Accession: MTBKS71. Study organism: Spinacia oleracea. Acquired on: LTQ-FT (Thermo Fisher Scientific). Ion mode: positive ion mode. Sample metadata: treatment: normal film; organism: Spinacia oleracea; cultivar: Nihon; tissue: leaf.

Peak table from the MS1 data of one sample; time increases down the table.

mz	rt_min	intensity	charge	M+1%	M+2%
425.270	22.10	2.0e4	-	-	-
324.617	22.10	1.7e4	-	-	-
1135.536	22.10	1.3e4	-	-	-
687.191	22.10	1.1e4	-	-	-
667.247	22.10	9.9e3	-	-	-
1029.431	22.13	2.2e4	-	-	-
1029.764	22.13	1.9e4	-	-	-
1028.932	22.13	1.9e4	3	111	-
552.836	22.13	1.7e4	-	-	-
394.891	22.13	1.4e4	-	-	-
425.261	22.13	1.3e4	-	-	-
460.699	22.13	1.1e4	-	-	-
308.001	22.13	1.0e4	-	-	-
345.529	22.13	8.2e3	-	-	-
503.192	22.17	2.0e4	-	-	-
1249.221	22.17	1.5e4	-	-	-
394.894	22.17	1.4e4	-	-	-
368.567	22.17	1.0e4	-	-	-
1141.270	22.17	8.1e3	-	-	-
350.117	22.20	2.2e4	-	-	-
1124.686	22.20	1.5e4	-	-	-
1139.656	22.20	1.4e4	-	-	-
381.036	22.20	1.0e4	-	-	-
614.290	22.23	2.6e4	-	-	-
469.175	22.23	1.2e4	-	-	-
309.998	22.23	1.0e4	-	-	-
614.280	22.26	2.0e4	-	-	-
474.629	22.26	1.9e4	-	-	-
502.594	22.26	1.4e4	-	-	-
919.252	22.26	9.5e3	-	-	-
304.640	22.26	7.6e3	-	-	-
266.233	22.30	8.0e3	-	-	-
1215.401	22.33	2.8e4	-	-	-
308.001	22.33	1.1e4	-	-	-
382.030	22.33	8.4e3	-	-	-
1287.330	22.33	7.7e3	1	70	-
519.208	22.36	2.7e4	-	-	-
698.288	22.36	2.2e4	-	-	-
427.285	22.36	1.6e4	-	-	-
631.225	22.40	1.8e4	-	-	-
672.251	22.40	1.8e4	-	-	-
1071.396	22.40	1.6e4	1	61	-
1051.074	22.40	1.2e4	-	-	-
980.235	22.40	7.6e3	-	-	-
519.245	22.43	1.9e4	-	-	-
541.282	22.43	1.1e4	-	-	-
350.117	22.46	2.6e4	-	-	-
394.905	22.46	1.5e4	-	-	-
460.720	22.46	1.3e4	-	-	-
408.209	22.46	1.2e4	-	-	-
368.577	22.46	9.7e3	-	-	-
345.542	22.46	7.7e3	-	-	-
919.253	22.49	2.6e4	1	48	-
771.272	22.49	2.3e4	1	43	-
789.801	22.49	1.7e4	-	-	-
966.291	22.49	1.7e4	-	-	-
817.220	22.49	8.8e3	-	-	-
425.218	22.49	7.9e3	-	-	-
691.102	22.53	1.7e4	-	-	-
614.317	22.53	1.6e4	-	-	-
789.830	22.53	1.6e4	-	-	-
552.886	22.53	1.3e4	-	-	-
502.624	22.53	1.0e4	-	-	-
394.920	22.53	9.1e3	-	-	-
394.925	22.53	8.5e3	-	-	-
460.739	22.53	8.3e3	-	-	-
691.121	22.53	8.1e3	-	-	-
249.206	22.53	8.1e3	-	-	-
614.329	22.53	7.6e3	-	-	-
540.948	22.56	2.6e4	-	-	-
614.309	22.56	1.2e4	-	-	-
552.880	22.56	1.0e4	-	-	-
425.296	22.56	8.7e3	-	-	-
368.584	22.59	7.8e3	-	-	-
551.353	22.62	1.0e4	-	-	-
552.873	22.68	1.8e4	-	-	-
1105.715	22.68	1.3e4	-	-	-
394.910	22.68	1.3e4	-	-	-
460.727	22.68	1.3e4	-	-	-
391.151	22.68	9.9e3	-	-	-
326.434	22.72	2.5e4	-	-	-
847.232	22.72	2.2e4	1	38	-
614.299	22.72	2.1e4	-	-	-
691.086	22.72	2.0e4	-	-	-
326.430	22.72	1.9e4	-	-	-
489.647	22.72	1.9e4	-	-	-
789.809	22.72	1.6e4	-	-	-
552.868	22.72	1.5e4	-	-	-
1382.127	22.72	1.4e4	-	-	-
921.437	22.72	1.4e4	-	-	-
502.612	22.72	1.3e4	-	-	-
425.288	22.72	1.2e4	-	-	-
773.346	22.72	1.1e4	-	-	-
236.184	22.75	2.3e4	-	-	-
394.913	22.75	1.2e4	-	-	-
460.732	22.75	1.1e4	-	-	-
1141.270	22.75	9.8e3	1	69	-
1281.579	22.78	2.0e4	1	71	-
541.282	22.78	1.1e4	-	-	-
520.276	22.82	1.9e4	-	-	-
502.603	22.82	1.2e4	-	-	-
309.998	22.82	9.4e3	-	-	-
503.250	22.82	9.3e3	-	-	-
932.321	22.85	1.4e4	1	36	-
1105.509	22.85	1.3e4	-	-	-
451.164	22.85	1.2e4	-	-	-
308.001	22.85	9.3e3	-	-	-
429.176	22.91	2.2e4	-	-	-
641.173	22.91	2.0e4	-	-	-
685.163	22.91	1.3e4	-	-	-
249.206	22.93	9.1e3	-	-	-
1215.401	22.93	8.6e3	-	-	-
724.283	22.97	2.2e4	-	-	-
236.184	22.97	2.1e4	-	-	-
401.601	22.97	2.0e4	2	29	-
614.267	22.97	2.0e4	-	-	-
935.248	22.97	1.6e4	-	-	-
921.399	22.97	1.3e4	-	-	-
394.890	22.97	1.2e4	-	-	-
860.361	22.97	9.2e3	-	-	-
490.229	23.00	3.0e4	-	-	-
1283.553	23.00	1.9e4	-	-	-
522.249	23.00	1.8e4	-	-	-
962.668	23.00	1.6e4	2	78	-
1283.884	23.00	1.1e4	-	-	-
935.957	23.00	1.1e4	2	100	-
492.245	23.03	2.8e4	-	-	-
709.273	23.03	1.2e4	-	-	-
394.896	23.03	1.1e4	-	-	-
699.178	23.06	2.2e4	-	-	-
552.845	23.06	1.8e4	-	-	-
502.589	23.06	1.2e4	-	-	-
425.271	23.06	1.2e4	-	-	-
691.055	23.09	2.1e4	-	-	-
349.186	23.09	1.8e4	-	-	-
541.282	23.09	1.2e4	-	-	-
1063.331	23.09	8.6e3	-	-	-
1240.539	23.12	1.4e4	-	-	-
1239.873	23.12	1.4e4	-	-	-
366.213	23.12	7.6e3	-	-	-
930.657	23.15	2.1e4	-	-	-
691.077	23.15	1.9e4	-	-	-
930.406	23.15	1.7e4	-	-	-
425.093	23.15	1.5e4	-	-	-
650.267	23.15	1.5e4	-	-	-
789.799	23.15	1.4e4	-	-	-
1240.208	23.15	1.3e4	-	-	-
552.864	23.15	1.3e4	-	-	-
619.203	23.19	1.9e4	-	-	-
469.354	23.19	1.4e4	1	25	-
1105.671	23.19	1.3e4	-	-	-
277.743	23.19	9.9e3	-	-	-
649.235	23.22	3.0e4	1	24	-
633.241	23.22	2.1e4	1	35	-
789.778	23.22	1.9e4	-	-	-
551.353	23.22	1.4e4	-	-	-
277.745	23.22	1.3e4	-	-	-
394.890	23.22	1.2e4	-	-	-
1382.073	23.22	1.2e4	-	-	-
425.265	23.22	1.0e4	-	-	-
1091.494	23.25	2.2e4	-	-	-
921.381	23.25	1.1e4	-	-	-
552.833	23.28	1.6e4	-	-	-
1105.639	23.28	1.2e4	-	-	-
519.208	23.28	1.2e4	-	-	-
534.249	23.28	1.1e4	-	-	-
502.576	23.28	9.1e3	-	-	-
855.331	23.28	8.9e3	-	-	-
473.202	23.28	8.3e3	-	-	-
614.284	23.34	2.1e4	-	-	-
308.001	23.34	1.1e4	-	-	-
709.273	23.34	1.0e4	-	-	-
1279.564	23.34	9.8e3	1	75	-
677.136	23.37	2.1e4	1	40	-
394.899	23.37	1.5e4	-	-	-
425.275	23.37	1.4e4	-	-	-
381.036	23.37	1.2e4	-	-	-
614.294	23.40	2.3e4	-	-	-
1069.341	23.40	1.8e4	-	-	-
502.604	23.40	1.3e4	-	-	-
805.294	23.40	8.9e3	-	-	-
1135.522	23.44	2.8e4	1	57	-
1119.527	23.44	2.3e4	1	58	-
579.209	23.44	2.2e4	-	-	-
627.287	23.44	2.0e4	-	-	-
294.596	23.44	1.6e4	-	-	-
1299.579	23.44	1.5e4	1	101	-
1283.084	23.44	1.4e4	-	-	-
559.182	23.44	1.3e4	-	-	-
973.467	23.44	1.2e4	-	-	-
196.401	23.44	1.1e4	-	-	-
1215.478	23.44	8.2e3	1	68	-
519.333	23.47	2.8e4	1	23	-
841.424	23.47	2.6e4	1	42	-
691.052	23.47	2.0e4	-	-	-
987.482	23.47	1.6e4	-	-	-
552.842	23.47	1.6e4	-	-	-
677.355	23.47	1.4e4	-	-	-
394.891	23.47	1.3e4	-	-	-
502.585	23.47	1.3e4	-	-	-
460.704	23.47	1.2e4	-	-	-
425.264	23.47	1.1e4	-	-	-
266.233	23.47	8.9e3	-	-	-
368.565	23.47	8.2e3	-	-	-
1166.562	23.51	1.4e4	-	-	-
933.312	23.54	2.0e4	-	-	-
1043.494	23.54	1.8e4	2	85	-
484.185	23.54	1.5e4	-	-	-
1075.434	23.54	1.4e4	-	-	-
309.998	23.54	1.3e4	-	-	-
626.246	23.60	2.7e4	1	40	-
622.214	23.60	2.6e4	1	28	-
691.038	23.60	2.0e4	-	-	-
614.256	23.60	1.8e4	-	-	-
552.833	23.60	1.6e4	-	-	-
460.697	23.60	1.1e4	-	-	-
425.259	23.60	9.9e3	-	-	-
639.241	23.60	9.6e3	-	-	-
394.875	23.60	7.6e3	-	-	-
789.760	23.64	1.5e4	-	-	-
502.577	23.64	1.2e4	-	-	-
394.885	23.64	1.1e4	-	-	-
1123.682	23.69	2.3e4	-	-	-
839.372	23.69	1.9e4	1	41	-
810.387	23.69	1.4e4	2	78	-
381.036	23.69	9.7e3	-	-	-
266.233	23.69	8.6e3	-	-	-
539.603	23.69	7.5e3	1	36	-
611.288	23.72	2.1e4	-	-	-
789.795	23.72	1.5e4	-	-	-
394.908	23.72	1.3e4	-	-	-
460.721	23.72	1.1e4	-	-	-
801.375	23.72	9.2e3	-	-	-
350.117	23.75	2.5e4	-	-	-
691.061	23.75	2.1e4	-	-	-
394.899	23.75	1.4e4	-	-	-
614.278	23.78	2.1e4	-	-	-
509.130	23.78	2.0e4	-	-	-
552.850	23.78	1.9e4	-	-	-
249.206	23.78	8.0e3	-	-	-
381.036	23.81	1.2e4	-	-	-
812.417	23.81	1.0e4	-	-	-
827.408	23.81	9.4e3	-	-	-
309.998	23.81	8.5e3	-	-	-
691.043	23.84	2.1e4	-	-	-
614.262	23.84	2.0e4	-	-	-
1039.468	23.84	1.8e4	1	53	-
789.761	23.84	1.5e4	-	-	-
394.888	23.84	1.5e4	-	-	-
425.263	23.84	1.5e4	-	-	-
695.294	23.84	1.3e4	1	37	-
1026.011	23.84	1.2e4	2	81	-
1105.657	23.84	1.2e4	-	-	-
828.411	23.84	9.3e3	-	-	-
614.287	23.88	2.1e4	-	-	-
903.389	23.88	2.0e4	-	-	-
502.599	23.88	1.4e4	-	-	-
425.279	23.88	1.2e4	-	-	-
368.576	23.88	8.9e3	-	-	-
633.240	23.88	7.7e3	-	-	-
469.354	23.91	1.3e4	1	30	-
1105.696	23.91	1.2e4	-	-	-
541.281	23.91	1.2e4	-	-	-
1155.283	23.91	8.7e3	-	-	-
455.192	23.94	2.3e4	-	-	-
614.274	23.94	1.9e4	-	-	-
789.776	23.94	1.6e4	-	-	-
502.592	23.94	1.3e4	-	-	-
394.895	23.94	1.3e4	-	-	-
425.271	23.94	1.2e4	-	-	-
921.399	23.94	1.2e4	-	-	-
551.353	23.94	1.2e4	-	-	-
855.332	23.94	9.9e3	-	-	-
521.093	23.94	9.3e3	-	-	-
695.365	23.96	1.3e4	1	42	-
693.278	23.96	1.2e4	1	38	-
381.036	23.96	9.7e3	-	-	-
614.295	23.99	1.8e4	-	-	-
691.080	23.99	1.8e4	-	-	-
1139.656	23.99	1.6e4	-	-	-
425.286	23.99	1.2e4	-	-	-
1119.526	23.99	1.2e4	1	73	-
378.030	23.99	8.0e3	-	-	-
249.206	23.99	7.5e3	-	-	-
408.609	24.05	2.9e4	-	-	-
552.868	24.05	1.4e4	-	-	-
921.422	24.05	1.4e4	-	-	-
502.608	24.05	1.3e4	-	-	-
460.727	24.05	1.1e4	-	-	-
551.854	24.05	8.7e3	-	-	-
789.788	24.08	1.6e4	-	-	-
1382.101	24.08	1.3e4	-	-	-
309.998	24.11	1.2e4	-	-	-
1124.685	24.14	1.7e4	-	-	-
236.184	24.14	1.4e4	-	-	-
1140.659	24.14	1.1e4	-	-	-
282.417	24.24	2.6e4	-	-	-
691.097	24.24	2.0e4	-	-	-
622.215	24.24	2.0e4	-	-	-
614.310	24.24	1.9e4	-	-	-
552.880	24.24	1.7e4	-	-	-
789.822	24.24	1.7e4	-	-	-
423.623	24.24	1.5e4	2	37	-
282.415	24.24	1.4e4	-	-	-
921.453	24.24	1.3e4	-	-	-
541.282	24.24	1.3e4	-	-	-
1382.145	24.24	1.2e4	-	-	-
394.919	24.24	1.2e4	-	-	-
1105.735	24.24	1.2e4	-	-	-
460.736	24.24	1.2e4	-	-	-
1234.033	24.24	1.1e4	-	-	-
614.323	24.24	1.1e4	-	-	-
425.296	24.24	1.1e4	-	-	-
1083.360	24.27	2.7e4	1	57	-
874.243	24.27	1.1e4	1	52	-
309.998	24.27	1.0e4	-	-	-
425.291	24.27	8.8e3	-	-	-
614.275	24.30	2.0e4	-	-	-
691.058	24.30	2.0e4	-	-	-
544.233	24.30	1.7e4	-	-	-
789.775	24.30	1.7e4	-	-	-
308.001	24.30	1.1e4	-	-	-
770.267	24.30	1.1e4	-	-	-
350.117	24.37	2.5e4	1	12	-
815.277	24.37	1.3e4	-	-	-
789.788	24.40	1.5e4	-	-	-
691.076	24.43	2.0e4	-	-	-
614.288	24.43	1.8e4	-	-	-
552.860	24.43	1.5e4	-	-	-
502.602	24.43	1.3e4	-	-	-
788.278	24.43	1.3e4	1	51	-
425.279	24.43	1.2e4	-	-	-
677.283	24.46	2.1e4	-	-	-
266.233	24.46	7.8e3	-	-	-
980.452	24.49	2.0e4	-	-	-
653.636	24.49	1.3e4	-	-	-
236.184	24.52	2.4e4	-	-	-
691.085	24.52	2.0e4	-	-	-
614.301	24.52	1.9e4	-	-	-
789.806	24.52	1.7e4	-	-	-
552.874	24.52	1.7e4	-	-	-
502.614	24.52	1.2e4	-	-	-
460.730	24.52	1.1e4	-	-	-
394.912	24.52	1.0e4	-	-	-
425.289	24.52	1.0e4	-	-	-
698.261	24.52	8.9e3	-	-	-
394.919	24.52	7.9e3	-	-	-
687.214	24.55	2.4e4	-	-	-
1025.278	24.55	1.7e4	1	52	-
1042.308	24.55	1.3e4	-	-	-
349.150	24.55	1.1e4	-	-	-
587.125	24.55	9.8e3	-	-	-
1363.345	24.55	9.6e3	-	-	-
552.881	24.55	8.4e3	-	-	-
368.586	24.55	8.3e3	-	-	-
425.296	24.55	7.7e3	-	-	-
339.072	24.58	1.4e4	-	-	-
308.001	24.58	9.8e3	-	-	-
382.030	24.58	7.9e3	-	-	-
1285.411	24.65	1.1e4	1	72	36
719.105	24.65	1.0e4	-	-	-
1069.119	24.65	8.4e3	1	73	-
1161.238	24.69	1.8e4	1	73	-
552.871	24.69	1.4e4	-	-	-
715.093	24.69	9.9e3	1	38	-
731.055	24.69	9.7e3	-	-	-
655.152	24.72	2.6e4	1	39	-
688.182	24.72	2.0e4	1	31	-
691.067	24.72	1.8e4	-	-	-
631.145	24.72	1.1e4	-	-	-
236.184	24.76	2.0e4	-	-	-
356.098	24.76	1.0e4	-	-	-
1318.017	24.76	7.7e3	2	108	-
879.011	24.76	7.5e3	3	84	-
1148.482	24.79	1.5e4	2	132	-
817.220	24.79	1.4e4	-	-	-
765.989	24.79	8.7e3	3	122	-
502.579	24.79	8.4e3	-	-	-
425.262	24.79	8.1e3	-	-	-
653.302	24.82	1.8e4	-	-	-
266.233	24.82	1.0e4	-	-	-
980.953	24.82	9.8e3	-	-	-
607.203	24.85	2.5e4	1	36	-
597.240	24.85	1.7e4	-	-	-
755.335	24.92	2.0e4	-	-	-
1123.682	24.92	1.9e4	1	75	30
541.279	24.92	1.2e4	-	-	-
469.354	24.92	1.1e4	-	-	-
381.036	24.92	9.8e3	-	-	-
394.904	24.92	9.3e3	-	-	-
812.417	24.95	1.2e4	-	-	-
610.213	24.95	9.3e3	1	31	68
350.117	24.98	2.9e4	-	-	-
614.267	24.98	1.8e4	-	-	-
455.353	24.98	1.7e4	-	-	-
574.280	24.98	1.6e4	-	-	-
789.763	24.98	1.4e4	-	-	-
552.843	24.98	1.3e4	-	-	-
1139.656	24.98	1.2e4	1	79	-
1149.500	24.98	1.0e4	1	62	-
